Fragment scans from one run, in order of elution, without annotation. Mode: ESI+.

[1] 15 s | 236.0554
large, >25% at m/z 107.057	113.985	114.066	128.032	132.905	150.019	152.944	159.986	165.968	170.060	177.112	178.149	189.998	195.983	197.015	198.938	201.041	205.003	215.961	216.081	217.046	217.949	218.943	219.011	219.040	233.932	234.075	234.144.

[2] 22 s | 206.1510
large, >25% at m/z 113.013	122.086	127.074	130.051	133.963	146.071	147.013	148.040	152.106	159.032	160.069	166.092	170.122	174.871	188.127	189.809.
medium, 5-25% at m/z 113.969.

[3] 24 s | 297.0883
large, >25% at m/z 103.052	105.069	118.065	149.061	160.135	161.141	165.055	166.084	170.938	178.004	195.092	208.954	212.006	235.167	237.121	252.973	259.128	261.051	279.061	279.138	295.245.
medium, 5-25% at m/z 167.094	169.047	240.995	257.254	259.074	280.064	280.229.

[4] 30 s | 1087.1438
large, >25% at m/z 172.043	435.209	454.902	677.970	921.998	922.134	922.995.
medium, 5-25% at m/z 159.074	363.036	371.943	460.997	486.248	529.073	531.874	568.821	632.246	655.708	678.980	682.319	724.994	748.877	775.955	789.988	790.962	819.524	831.945	923.036	923.113.

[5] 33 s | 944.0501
large, >25% at m/z 97.031	109.033	175.119	225.078	339.108	443.993	462.738	615.851	654.527	669.978	675.842	702.949	714.871	724.298	729.976	746.413	807.723	819.941	910.598	925.146.
medium, 5-25% at m/z 353.113	887.660.

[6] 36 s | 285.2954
large, >25% at m/z 100.947	113.068	120.078	127.142	133.087	143.170	145.950	149.012	162.100	185.115	220.874	224.070	227.975	228.125	229.052	241.214	243.234	248.096	256.017	269.144	270.105	283.137	283.272.
medium, 5-25% at m/z 209.919.

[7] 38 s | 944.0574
large, >25% at m/z 267.980	578.660	610.849	692.902	730.385	743.013	751.871	758.894	776.272	782.417	793.791	815.530	858.005.
medium, 5-25% at m/z 321.678	622.631	850.816.

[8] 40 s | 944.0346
large, >25% at m/z 267.154	383.118	459.055	587.873	652.807	670.952	677.447	681.826	721.848	725.703	731.698	854.756	872.023	929.534.
medium, 5-25% at m/z 331.847	696.690	724.877	792.710.

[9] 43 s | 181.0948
large, >25% at m/z 97.970	123.046	141.955	159.971	161.002.

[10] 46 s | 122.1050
large, >25% at m/z 115.904.

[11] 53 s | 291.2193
large, >25% at m/z 112.111	127.099	128.104	141.878	142.121	145.965	146.114	160.133	166.056	177.998	182.086	184.960	185.017	186.969	202.965	211.091	215.088	233.887	238.026	239.074	244.966	251.108	273.212	276.021	277.116.
medium, 5-25% at m/z 185.172.

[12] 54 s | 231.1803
large, >25% at m/z 104.916	116.069	117.939	136.967	191.981	211.083	213.091	229.083	229.116	229.164.
medium, 5-25% at m/z 100.941	108.019	116.088	118.084	128.948	144.957	151.043	173.152	180.001	183.001	183.114	184.095	184.120	204.033	216.105	223.088	225.942	229.214.

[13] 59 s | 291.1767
large, >25% at m/z 160.136.
medium, 5-25% at m/z 100.083	135.041	140.103	142.117	151.072	160.069	231.171	273.211	273.333.

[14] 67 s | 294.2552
large, >25% at m/z 77.952	160.132	161.132	168.905	177.092	183.103	189.949	208.109	219.955	229.103	237.035	256.230	279.064	279.191	292.024.
medium, 5-25% at m/z 135.001	138.005	142.120	189.977	236.897	251.105	275.063	277.116	292.323.

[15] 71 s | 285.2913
large, >25% at m/z 105.067	172.075	221.119	225.102	226.032	247.048	283.125	283.148.

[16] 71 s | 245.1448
large, >25% at m/z 135.008	141.000	180.126	183.105	200.061	217.005	229.116	236.108	243.045.
medium, 5-25% at m/z 78.904	125.075	139.123	183.025	230.113	235.870	243.234.

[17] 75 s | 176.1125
large, >25% at m/z 106.996	107.012	114.093	115.083	116.984	122.101	128.950	146.964	147.068	154.930	158.119	158.953.
medium, 5-25% at m/z 158.004.

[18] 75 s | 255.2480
large, >25% at m/z 119.086	121.105	136.832	159.142	170.021	178.961	185.936	195.066	195.102	196.101	215.211	216.981	219.085	219.203	221.128	237.216	239.157	253.090.

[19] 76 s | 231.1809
large, >25% at m/z 151.037	229.086.
medium, 5-25% at m/z 104.080	114.054	117.092	118.092	119.099	122.866	130.119	140.976	144.978	146.938	153.871	176.063	179.969	183.111	185.093	191.968	211.010	211.138	213.143	222.014	228.995	229.116	229.148	231.180.

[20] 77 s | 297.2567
large, >25% at m/z 116.073	183.099	195.127	199.153	209.075	209.141	234.030	239.280	257.249	283.182	285.282	295.198.
medium, 5-25% at m/z 118.858	136.016	165.091	183.192	188.171	203.760	209.118	209.253	223.175	226.017	237.127	259.029	260.177	279.118	281.123	295.236.

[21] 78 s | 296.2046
large, >25% at m/z 114.092	132.970	135.001	143.120	151.043	161.151	177.086	181.078	183.098	184.114	205.020	207.172	211.077	215.059	234.975	237.118	239.237	257.249	263.125	265.743	274.077	278.114	294.170	294.252.
medium, 5-25% at m/z 139.127.

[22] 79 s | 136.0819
large, >25% at m/z 91.044	97.010	97.994	98.098	106.018	111.008	113.969	115.029	116.105	116.963	117.950	120.036	121.028	121.092	128.113	128.957.

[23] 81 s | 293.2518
large, >25% at m/z 139.043	160.133	182.084	231.029	235.094	252.103	293.248.
medium, 5-25% at m/z 136.081	151.038	161.136	189.133	200.845	203.085	217.145	233.036	234.049	247.107	252.012	273.218	274.071	275.129.

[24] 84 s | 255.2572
large, >25% at m/z 163.153	179.171	185.928	190.965	191.001	194.091	195.102	199.164	219.209	235.005	236.090	237.229	239.146	244.228.

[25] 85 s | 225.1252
large, >25% at m/z 97.106	114.096	151.151	157.984	167.058	179.057	182.928	182.977	184.944	186.958	207.008	207.142	208.055	223.056.
medium, 5-25% at m/z 158.921	159.049	184.988.

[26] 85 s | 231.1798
large, >25% at m/z 97.894	100.967	111.974	116.071	133.112	137.062	141.954	151.036	152.045	155.113	157.060	190.963	191.053	207.114	229.010	229.085	229.148	229.220.
medium, 5-25% at m/z 158.958	170.011	192.967	192.987	213.187	228.074.

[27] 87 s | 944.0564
large, >25% at m/z 543.851	557.717	567.986	605.201	622.685	663.154	674.038	674.813	724.015	879.993.
medium, 5-25% at m/z 411.702.

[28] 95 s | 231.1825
large, >25% at m/z 114.090	119.943	133.967	143.995	144.962	144.983	146.957	148.096	151.041	157.969	166.007	187.980	190.957	191.976	195.066	214.016	217.110	227.095	229.089	229.184.
medium, 5-25% at m/z 120.963	155.071.

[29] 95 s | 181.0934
large, >25% at m/z 95.048	97.966	141.959	161.005	164.991.
medium, 5-25% at m/z 165.808	168.073.

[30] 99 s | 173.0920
large, >25% at m/z 107.082	109.101	112.056	114.086	114.100	119.083	127.075	127.958	130.064	136.932	137.061	142.037	152.031	152.954	153.965	155.073	156.061.

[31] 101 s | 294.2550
large, >25% at m/z 90.010	104.882	120.080	124.046	160.136	161.134	166.084	183.092	183.135	188.064	207.046	237.029	277.120	279.161	292.089	292.116	294.255.
medium, 5-25% at m/z 91.990	98.944	182.071	292.231.

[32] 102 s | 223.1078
large, >25% at m/z 111.020	115.036	136.955	151.004	155.992	164.003	165.088	171.115	174.125	176.034	176.079	179.067	179.939	182.960	183.979	190.054	193.009	197.105	198.987	200.986	204.924	205.092	207.020	221.028	221.075.
medium, 5-25% at m/z 100.913.

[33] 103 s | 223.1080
large, >25% at m/z 98.971	123.117	141.958	142.096	146.063	146.976	147.119	153.958	155.073	165.098	167.913	170.981	176.021	176.803	177.013	180.109	180.966	181.025	182.955	185.023	200.963	203.019	205.024	206.931	207.137	221.079.

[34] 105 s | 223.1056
large, >25% at m/z 108.941	121.028	141.958	145.034	152.967	154.059	159.974	174.075	177.007	181.124	182.960	195.118	197.019	201.079	205.020	205.083	207.048	207.137	215.115	221.090.

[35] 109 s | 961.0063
large, >25% at m/z 200.980	311.793	436.780	498.876	515.900	546.862	605.489	666.038	713.935	726.979	732.764	733.906	745.060	780.770	886.303	901.081	925.994	940.023	956.010	958.004.
medium, 5-25% at m/z 128.030	798.114.

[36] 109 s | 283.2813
large, >25% at m/z 111.083	116.112	119.958	131.003	136.116	144.957	161.991	163.148	170.083	182.159	184.168	191.026	195.088	209.187	211.204	212.052	223.090	224.101	225.028	230.020	235.045	239.013	247.238	248.059	253.064	265.260	281.131	281.253.

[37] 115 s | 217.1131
large, >25% at m/z 76.106	117.057	137.095	143.082	144.081	145.086	181.125	182.068	183.102	186.015	201.110.
medium, 5-25% at m/z 186.034	199.094	199.133.

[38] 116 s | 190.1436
large, >25% at m/z 92.060	142.975	145.926	146.972	148.969	149.967	155.026	164.988	166.981	167.975	174.998	187.042.
medium, 5-25% at m/z 136.939.

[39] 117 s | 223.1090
large, >25% at m/z 111.114	134.078	136.111	142.075	155.984	171.121	183.971	188.911	199.996	221.081.
medium, 5-25% at m/z 91.036	217.832.

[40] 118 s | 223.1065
large, >25% at m/z 97.992	104.009	141.961	142.946	163.095	184.109	184.923	207.134	210.049	220.850	221.093.
medium, 5-25% at m/z 163.115.

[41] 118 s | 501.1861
large, >25% at m/z 113.076	183.106	213.062	223.091	227.089	297.140	299.137	299.171	303.132	328.935	341.038	378.176	388.289	415.003	416.196	418.990	436.444	440.912	456.037	463.260	480.142.

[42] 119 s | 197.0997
large, >25% at m/z 90.969	105.071	111.079	117.079	131.008	133.091	137.095	145.970	152.839	154.984	161.098	170.026	174.971	178.110	179.067	179.106	181.057	181.151	182.078	195.099	195.121.
medium, 5-25% at m/z 186.061.

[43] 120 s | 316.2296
large, >25% at m/z 95.090	101.907	102.096	105.039	139.050	143.092	149.061	150.064	174.075	182.062	185.088	195.060	195.138	197.080	216.120	221.190	223.103	223.996	227.074	244.082	245.988	246.104	259.086	260.058	272.090	278.045	289.106	298.136.

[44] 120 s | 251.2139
large, >25% at m/z 123.046	147.073	153.018	155.068	158.961	173.141	184.874	191.070	198.126	198.912	223.047	232.080	233.139.

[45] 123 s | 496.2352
large, >25% at m/z 110.037	138.031	139.040	176.042	185.083	186.083	217.107	228.095	245.031	251.083	281.129	297.147	299.127	308.946	313.119	314.127	347.137	348.146	357.107	404.149	405.879	419.267	438.044	449.094	454.275	475.244	486.723	493.304.

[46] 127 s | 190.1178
large, >25% at m/z 144.103	156.118	167.972	170.112	172.099	173.102	190.118.
medium, 5-25% at m/z 98.094	118.086	133.031	147.001	170.153	176.803.

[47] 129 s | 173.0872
large, >25% at m/z 100.931	115.033	152.042	171.101.
medium, 5-25% at m/z 80.890	111.083	112.951	114.093	114.971	124.139	144.000	148.004	155.105.

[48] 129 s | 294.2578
large, >25% at m/z 121.917	135.043	136.079	136.099	141.045	155.021	160.133	161.151	166.061	176.047	205.052	211.062	222.052	235.063	236.062	237.105	241.156	254.078	261.089	261.217	276.150	277.067	277.126	277.209	278.141	279.141	279.220	294.254.

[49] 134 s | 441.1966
large, >25% at m/z 107.111	109.097	151.058	152.969	172.950	185.039	191.073	196.106	199.091	221.158	254.078	268.045	269.105	295.222	297.799	315.080	322.131	325.103	333.204	349.160	350.184	360.243	387.164	400.246	404.149	406.260	439.183	439.195.

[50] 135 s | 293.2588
large, >25% at m/z 123.113	127.036	140.105	146.119	160.138	160.160	161.139	162.140	179.083	184.863	185.082	193.163	194.105	203.050	204.992	205.128	221.116	222.990	226.068	237.234	239.120	249.160	259.115	273.224	276.140	291.052	291.222	293.257.

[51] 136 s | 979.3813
large, >25% at m/z 127.036	157.080	324.099	334.710	367.986	395.114	419.731	471.118	496.188	500.161	500.713	501.153	504.173	535.142	585.169	590.936	771.969	820.157	890.704	943.957.
medium, 5-25% at m/z 300.118	501.965	502.156	623.947	635.167	795.115	853.237	925.309.

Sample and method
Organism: Homo sapiens
Mass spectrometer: maXis
Clinical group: healthy
Method: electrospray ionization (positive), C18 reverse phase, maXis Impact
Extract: ethanol-water (1:1)
Material: skin swab
Project: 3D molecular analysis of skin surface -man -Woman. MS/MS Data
